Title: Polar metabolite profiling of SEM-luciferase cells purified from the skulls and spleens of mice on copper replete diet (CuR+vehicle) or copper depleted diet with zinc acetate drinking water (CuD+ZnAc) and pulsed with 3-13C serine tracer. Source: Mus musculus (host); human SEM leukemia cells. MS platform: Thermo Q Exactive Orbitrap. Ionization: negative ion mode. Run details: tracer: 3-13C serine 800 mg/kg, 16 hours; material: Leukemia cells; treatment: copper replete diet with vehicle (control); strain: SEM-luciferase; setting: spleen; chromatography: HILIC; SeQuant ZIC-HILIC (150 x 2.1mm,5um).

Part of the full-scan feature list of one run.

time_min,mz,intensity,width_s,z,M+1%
2.33,197.082,3.6e5,18,-,-
2.33,598.236,2.8e5,9,-,-
2.33,144.976,2.5e5,13,-,-
2.35,222.015,3.7e5,29,-,-
2.35,149.000,3.6e5,7,-,-
2.37,133.017,5.3e5,20,-,-
2.37,150.998,4.2e5,23,-,-
2.37,422.974,3.1e5,8,-,-
2.37,170.119,2.7e5,10,-,-
2.37,146.025,2.3e5,7,-,-
2.39,182.987,1.0e6,13,-,-
2.39,241.120,7.7e5,18,-,-
2.39,422.968,5.2e5,8,-,-
2.39,192.999,4.3e5,11,-,-
2.39,192.067,4.3e5,20,-,-
2.39,138.990,3.2e5,13,-,-
2.39,71.890,3.1e5,14,-,-
2.39,224.003,2.6e5,6,-,-
2.39,812.548,2.5e5,6,-,-
2.39,336.021,2.4e5,8,-,-
2.41,381.982,3.1e6,14,1,17
2.41,149.000,5.1e5,22,-,-
2.41,421.228,3.1e5,8,-,-
2.41,98.025,2.7e5,16,-,-
2.41,861.555,2.6e5,8,-,-
2.41,493.121,1.9e5,8,-,-
2.43,407.003,9.4e5,20,-,-
2.43,159.103,6.5e5,17,-,-
2.43,364.992,6.5e5,14,-,-
2.43,251.096,3.7e5,8,-,-
2.43,749.538,3.5e5,7,-,-
2.43,221.003,3.3e5,11,-,-
2.43,112.988,2.3e5,9,-,-
2.45,137.025,8.5e5,16,-,-
2.45,151.040,6.6e5,15,-,-
2.45,768.553,3.7e5,14,-,-
2.45,155.072,3.3e5,29,-,-
2.45,93.035,3.2e5,5,-,-
2.45,228.932,3.2e5,13,-,-
2.45,172.991,2.6e5,16,-,-
2.45,289.030,2.6e5,8,-,-
2.46,229.145,3.9e5,9,-,-
2.46,284.957,3.4e5,20,-,-
2.46,253.145,2.9e5,7,-,-
2.46,283.192,2.2e5,7,-,-
2.48,126.012,2.9e6,10,-,-
2.48,121.030,1.9e6,6,-,-
2.48,143.072,6.4e5,31,-,-
2.48,131.072,5.6e5,32,-,-
2.48,178.051,4.6e5,13,-,-
2.48,165.989,3.3e5,14,-,-
2.48,95.986,2.5e5,14,-,-
2.48,123.011,2.4e5,10,-,-
2.50,261.937,2.4e6,14,-,-
2.50,178.999,1.0e6,36,-,-
2.50,128.009,9.9e5,13,-,-
2.50,310.004,4.5e5,10,-,-
2.50,316.012,3.5e5,17,-,-
2.50,408.006,2.4e5,6,-,-
2.52,101.061,1.4e6,17,-,-
2.52,413.943,1.2e6,24,-,-
2.52,262.975,4.3e5,13,-,-
2.52,188.093,4.3e5,15,-,-
2.52,741.531,3.4e5,18,-,-
2.52,313.175,3.4e5,15,-,-
2.52,127.077,3.3e5,34,-,-
2.54,165.993,3.5e6,44,-,-
2.54,121.983,1.1e6,40,-,-
2.54,468.954,9.1e5,26,-,-
2.54,186.114,8.2e5,17,-,-
2.54,179.003,7.5e5,28,-,-
2.54,415.009,6.9e5,18,-,-
2.54,199.961,4.5e5,15,-,-
2.54,194.007,4.3e5,31,-,-
2.54,151.001,3.5e5,25,-,-
2.54,199.134,3.2e5,15,-,-
2.54,849.610,2.9e5,9,-,-
2.54,139.007,2.7e5,10,-,-
2.54,415.939,2.6e5,7,-,-
2.54,285.208,2.2e5,5,-,-
2.56,195.004,3.2e6,41,-,-
2.56,449.971,1.2e6,24,-,-
2.56,172.958,1.2e6,7,-,-
2.56,209.003,1.0e6,7,-,-
2.56,135.003,7.5e5,40,-,-
2.56,115.040,7.3e5,18,-,-
2.56,154.948,3.6e5,8,-,-
2.56,114.936,3.4e5,16,-,-
2.56,322.908,2.9e5,13,-,-
2.56,152.985,2.3e5,8,-,-
2.58,91.022,1.5e6,13,-,-
2.58,322.981,1.3e6,24,-,-
2.58,399.944,7.7e5,17,-,-
2.58,149.001,6.7e5,15,-,-
2.58,288.110,5.4e5,9,-,-
2.58,113.025,5.1e5,9,-,-
2.58,178.979,4.5e5,17,-,-
2.58,179.006,3.7e5,31,-,-
2.58,492.878,2.8e5,11,-,-
2.58,191.020,2.4e5,14,-,-
2.60,179.001,1.7e6,39,-,-
2.60,306.966,3.7e5,29,-,-
2.60,227.166,3.3e5,11,-,-
2.60,116.014,2.9e5,28,-,-
2.60,114.056,2.4e5,28,-,-
2.62,151.998,6.6e5,41,-,-
2.62,384.964,6.6e5,14,-,-
2.62,130.018,5.1e5,31,-,-
2.62,197.997,4.5e5,7,-,-
2.62,166.958,3.7e5,11,-,-
2.62,139.994,3.0e5,16,-,-
2.64,224.978,3.6e6,36,-,-
2.64,178.986,1.9e6,25,-,-
2.64,122.003,7.5e5,39,-,-
2.64,181.000,6.0e5,11,-,-
2.64,196.007,4.4e5,24,-,-
2.66,166.985,2.1e6,45,-,-
2.66,176.039,6.9e5,18,-,-
2.68,83.014,2.7e6,10,-,-
2.68,120.009,2.5e6,42,-,-
2.68,80.965,2.2e6,31,-,-
2.68,179.992,1.6e6,33,-,-
2.68,414.921,1.2e6,20,-,-
2.68,368.967,1.0e6,13,-,-
2.68,200.003,9.8e5,16,-,-
2.68,244.946,8.2e5,16,-,-
2.68,133.995,4.9e5,30,-,-
2.68,533.993,4.2e5,15,-,-
2.69,113.960,1.6e6,6,-,-
2.69,442.933,1.5e6,17,-,-
2.69,461.908,1.3e6,21,-,-
2.69,165.997,1.1e6,34,-,-
2.69,224.987,6.2e5,32,-,-
2.69,222.971,5.7e5,31,-,-
2.69,743.546,5.7e5,70,-,-
2.69,223.980,5.6e5,34,-,-
2.69,183.012,5.0e5,127,-,-
2.69,283.192,3.9e5,10,-,-
2.69,170.992,3.6e5,23,-,-
2.71,179.989,1.3e6,41,-,-
2.71,149.994,5.6e5,22,-,-
2.71,301.996,4.5e5,11,-,-
2.71,173.018,4.2e5,32,-,-
2.71,174.998,3.8e5,30,-,-
2.73,112.987,3.3e6,6,-,-
2.73,170.010,8.3e5,11,-,-
2.75,109.017,4.5e5,11,-,-
2.75,143.951,3.9e5,9,-,-
2.77,260.923,3.2e6,22,-,-
2.77,168.967,2.3e6,22,-,-
2.77,490.882,1.9e6,22,-,-
2.77,216.934,1.4e6,20,-,-
2.77,138.002,1.0e6,9,-,-
2.77,117.056,8.2e5,18,-,-
2.77,177.997,7.9e5,17,-,-
2.77,380.985,6.5e5,7,-,-
2.77,480.892,6.4e5,13,-,-
2.79,123.999,1.9e6,16,-,-
2.79,96.999,1.3e6,38,-,-
2.79,148.024,1.2e6,37,-,-
2.79,94.996,1.1e6,7,-,-
2.79,722.517,9.5e5,13,-,-
2.79,118.030,5.5e5,26,-,-
2.79,153.959,4.2e5,14,-,-
2.81,156.966,3.4e6,19,-,-
2.81,139.964,2.0e6,17,-,-
2.81,143.959,1.8e6,17,-,-
2.81,202.109,1.1e6,15,-,-
2.81,488.913,9.2e5,10,-,-
2.81,127.976,9.0e5,14,-,-
2.81,154.010,8.5e5,10,-,-
2.81,381.014,7.2e5,14,-,-
2.81,308.960,6.4e5,9,-,-
2.81,137.998,6.3e5,37,-,-
2.83,340.954,3.0e6,24,-,-
2.83,172.954,1.9e6,15,-,-
2.83,181.992,1.5e6,48,-,-
2.83,153.988,1.5e6,13,-,-
2.83,137.978,1.4e6,17,-,-
2.83,856.886,1.1e6,10,-,-
2.83,110.995,1.0e6,6,-,-
2.83,392.987,1.0e6,21,-,-
2.83,454.970,9.2e5,15,-,-
2.83,462.901,8.8e5,14,-,-
2.83,169.008,6.4e5,10,-,-
2.83,464.894,6.2e5,7,-,-
2.83,163.985,4.4e5,29,-,-
2.85,111.986,3.2e6,29,-,-
2.85,199.949,2.6e6,18,-,-
2.85,185.961,2.3e6,22,-,-
2.85,302.967,1.9e6,18,-,-
2.85,169.988,1.6e6,10,-,-
2.85,127.968,8.4e5,9,-,-
2.85,105.976,7.0e5,16,-,-
2.87,95.014,3.7e6,37,-,-
2.87,155.963,2.0e6,17,-,-
2.87,140.972,1.1e6,9,-,-
2.87,107.014,1.1e6,11,-,-
2.87,84.992,1.0e6,9,-,-
2.87,100.953,9.3e5,8,-,-
2.89,854.888,3.6e6,10,-,-
2.89,430.929,3.1e6,14,-,-
2.89,290.980,3.0e6,22,-,-
2.89,152.983,2.1e6,9,-,-
2.89,335.947,1.5e6,11,-,-
2.89,167.959,1.1e6,10,-,-
2.89,187.965,9.5e5,8,-,-
2.90,84.975,3.3e6,56,-,-
2.90,287.998,2.5e6,18,-,-
2.90,844.896,2.0e6,7,-,-
2.90,293.953,1.2e6,17,-,-
2.90,183.971,1.0e6,8,-,-
2.92,108.009,7.1e5,14,-,-
2.94,92.998,3.5e6,30,-,-
2.94,825.915,2.0e6,16,-,-
2.94,382.974,1.6e6,11,-,-
2.94,81.988,1.2e6,9,-,-
2.96,105.022,3.3e6,24,-,-
2.96,290.958,2.7e6,18,-,-
2.96,275.988,2.6e6,23,-,-
2.96,189.979,2.1e6,9,-,-
2.96,80.981,2.0e6,17,-,-
2.96,83.991,2.0e6,15,-,-
2.96,187.949,1.9e6,22,-,-
2.96,275.014,1.4e6,8,-,-
2.96,171.962,1.2e6,18,-,-
2.98,79.019,1.7e6,16,-,-
2.98,97.983,1.3e6,19,-,-
3.00,109.983,3.3e6,39,-,-
3.06,219.982,2.5e6,11,-,-
3.08,258.012,2.7e6,11,-,-
3.08,190.970,2.4e6,13,-,-
3.08,170.980,2.3e6,18,-,-
3.08,241.975,1.7e6,9,-,-
3.10,576.768,2.4e6,22,-,-
3.12,98.991,3.7e6,48,-,-
3.12,395.174,2.8e6,13,-,-
3.12,247.978,2.6e6,17,-,-
3.12,91.717,2.4e6,11,-,-
3.13,135.030,1.9e6,11,-,-
3.13,70.996,1.2e6,10,-,-
3.15,243.985,3.7e6,10,-,-
3.15,214.995,3.4e6,16,-,-
3.15,139.981,3.3e6,55,-,-
3.15,177.002,2.5e6,8,-,-
3.15,201.997,2.3e6,25,-,-
3.15,83.991,1.8e6,6,-,-
3.17,394.755,3.0e6,22,-,-
3.17,170.992,2.6e6,17,-,-
3.19,394.924,2.4e6,18,-,-
3.21,154.994,2.6e6,23,-,-
3.23,192.979,3.2e6,31,-,-
3.25,91.717,3.5e6,11,-,-
3.25,283.987,1.9e6,11,-,-
3.27,170.010,3.4e6,14,-,-
3.29,814.922,2.6e6,22,-,-
3.31,178.987,2.8e6,23,-,-
3.31,108.995,2.2e6,40,-,-
3.34,138.980,3.6e6,30,-,-
3.34,151.994,2.4e6,15,-,-
3.36,618.957,3.4e6,44,-,-
3.38,169.988,3.1e6,11,-,-
3.38,176.984,2.7e6,49,-,-
3.40,199.991,2.8e6,21,-,-
3.44,214.995,2.8e6,15,-,-
3.46,394.917,2.8e6,13,-,-
3.48,237.977,3.0e6,16,-,-
3.48,128.036,2.3e6,23,-,-
3.48,78.906,2.2e6,24,-,-
3.52,189.979,2.9e6,30,-,-
3.54,156.001,3.0e6,24,-,-
3.55,174.984,3.5e6,23,-,-
3.57,230.995,3.0e6,67,-,-
3.57,394.749,2.5e6,6,-,-
3.61,109.983,2.5e6,17,-,-
3.65,152.993,3.1e6,10,-,-
3.65,170.991,2.8e6,7,-,-
3.67,325.185,3.7e6,26,-,-
3.73,214.995,3.6e6,8,-,-
3.73,92.998,3.2e6,17,-,-
3.73,201.997,2.6e6,10,-,-
3.75,156.996,2.4e6,40,-,-
3.75,222.982,2.3e6,6,-,-
3.77,194.011,3.2e6,18,-,-
3.77,178.987,3.1e6,45,-,-
3.78,243.985,3.6e6,45,-,-
3.78,156.001,2.6e6,17,-,-
3.80,263.972,2.9e6,15,-,-
3.80,98.991,2.2e6,10,-,-
3.86,189.979,3.5e6,7,-,-
3.86,153.989,2.8e6,102,-,-
3.88,197.983,3.2e6,25,-,-
3.88,78.906,2.4e6,47,-,-
3.90,214.996,3.7e6,8,-,-
3.90,247.978,2.7e6,7,-,-
3.90,138.968,2.7e6,25,-,-
3.94,176.984,3.2e6,16,-,-
3.94,244.008,1.9e6,8,-,-
3.96,382.966,3.4e6,15,-,-
3.96,88.108,2.5e6,36,-,-
3.98,394.752,3.7e6,17,-,-
3.98,88.217,1.5e6,16,-,-
3.99,135.030,2.0e6,13,-,-
4.01,84.975,3.0e6,33,-,-
4.05,169.988,2.8e6,9,-,-
4.05,189.979,2.6e6,13,-,-
4.11,109.983,2.7e6,8,-,-
4.11,199.991,2.4e6,10,-,-
4.13,152.993,3.1e6,15,-,-
4.15,170.992,2.9e6,31,-,-
4.17,154.994,2.7e6,7,-,-
4.17,214.996,2.7e6,11,-,-
4.19,140.990,3.3e6,24,-,-
4.24,192.979,3.4e6,36,-,-
4.26,394.917,3.5e6,7,-,-
4.26,219.983,2.8e6,59,-,-
4.30,88.107,3.5e6,46,-,-
4.32,232.986,3.6e6,13,-,-
4.32,176.984,3.0e6,19,-,-
4.32,259.963,2.4e6,8,-,-
4.32,92.998,2.4e6,24,-,-
4.34,217.982,2.6e6,10,-,-
4.36,153.990,2.7e6,96,-,-
4.38,139.023,3.1e6,25,-,-
4.40,141.985,3.4e6,46,-,-
4.40,247.978,2.8e6,13,-,-
4.42,157.012,1.7e6,9,-,-
4.43,201.997,2.6e6,16,-,-
4.43,138.969,2.5e6,16,-,-
4.43,78.906,2.1e6,10,-,-
4.45,123.986,3.4e6,36,-,-
4.45,204.998,2.5e6,11,-,-
4.45,98.991,2.4e6,13,-,-
4.47,94.996,2.6e6,54,-,-
4.47,184.023,2.2e6,13,-,-
4.47,109.983,1.9e6,15,-,-
4.49,218.990,3.3e6,29,-,-
4.49,220.974,2.9e6,16,-,-
4.49,232.986,2.4e6,11,-,-
4.49,192.979,2.3e6,16,-,-
4.49,205.982,2.0e6,13,-,-
4.49,170.980,2.0e6,11,-,-
4.51,194.012,2.4e6,8,-,-
4.53,197.983,2.2e6,21,-,-
4.53,233.987,2.0e6,9,-,-
4.55,257.868,2.7e6,10,-,-
4.57,126.968,2.4e6,16,-,-
4.57,283.987,2.3e6,5,-,-
4.59,228.951,3.7e6,17,-,-
4.59,101.025,3.6e6,31,-,-
4.59,245.039,3.2e6,134,-,-
4.59,292.965,3.0e6,14,-,-
4.59,167.005,2.9e6,11,-,-
4.59,262.984,2.4e6,9,-,-
4.59,150.002,1.9e6,16,-,-
4.59,88.107,1.4e6,45,-,-
4.59,114.968,1.3e6,13,-,-
4.61,142.963,2.3e6,17,-,-
4.61,319.004,1.8e6,8,-,-
4.61,136.004,1.7e6,15,-,-
4.63,138.002,3.3e6,17,-,-
4.63,283.265,2.1e6,9,-,-
4.63,338.958,1.6e6,21,-,-
4.63,147.020,1.1e6,13,-,-
4.63,154.981,1.0e6,15,-,-
4.64,230.009,1.2e6,24,-,-
4.64,186.957,7.8e5,7,-,-
4.66,131.091,2.5e6,14,-,-
4.66,297.154,1.8e6,18,-,-
4.66,180.988,1.1e6,17,-,-
4.66,432.922,1.1e6,14,-,-
4.68,417.951,1.7e6,61,-,-
4.68,116.072,1.4e6,11,-,-
4.68,618.957,1.4e6,16,-,-
4.68,201.006,7.8e5,9,-,-
4.70,196.041,9.8e5,7,-,-
4.70,177.002,9.8e5,11,-,-
4.72,270.043,2.0e6,24,-,-
4.72,289.030,1.7e6,15,-,-
4.72,214.010,1.5e6,9,-,-
4.72,372.958,1.4e6,56,-,-
4.72,147.015,1.1e6,9,-,-
4.72,161.990,8.1e5,7,-,-
4.74,274.000,2.0e6,6,-,-
4.74,576.769,1.1e6,13,-,-
4.74,220.974,1.0e6,21,-,-
4.74,340.204,9.2e5,6,-,-
4.76,222.982,2.7e6,19,-,-
4.76,91.717,1.2e6,17,-,-
4.78,394.756,1.9e6,14,-,-
4.78,99.009,1.4e6,15,-,-
4.78,189.979,1.3e6,29,-,-
4.80,257.956,1.8e6,23,-,-
4.80,394.917,1.6e6,13,-,-
4.80,119.035,9.5e5,23,-,-
4.82,164.072,2.1e6,25,-,-
4.82,88.004,1.0e6,9,-,-
4.82,157.124,6.9e5,10,-,-
4.84,418.944,1.2e6,7,-,-
4.84,294.994,1.2e6,15,-,-
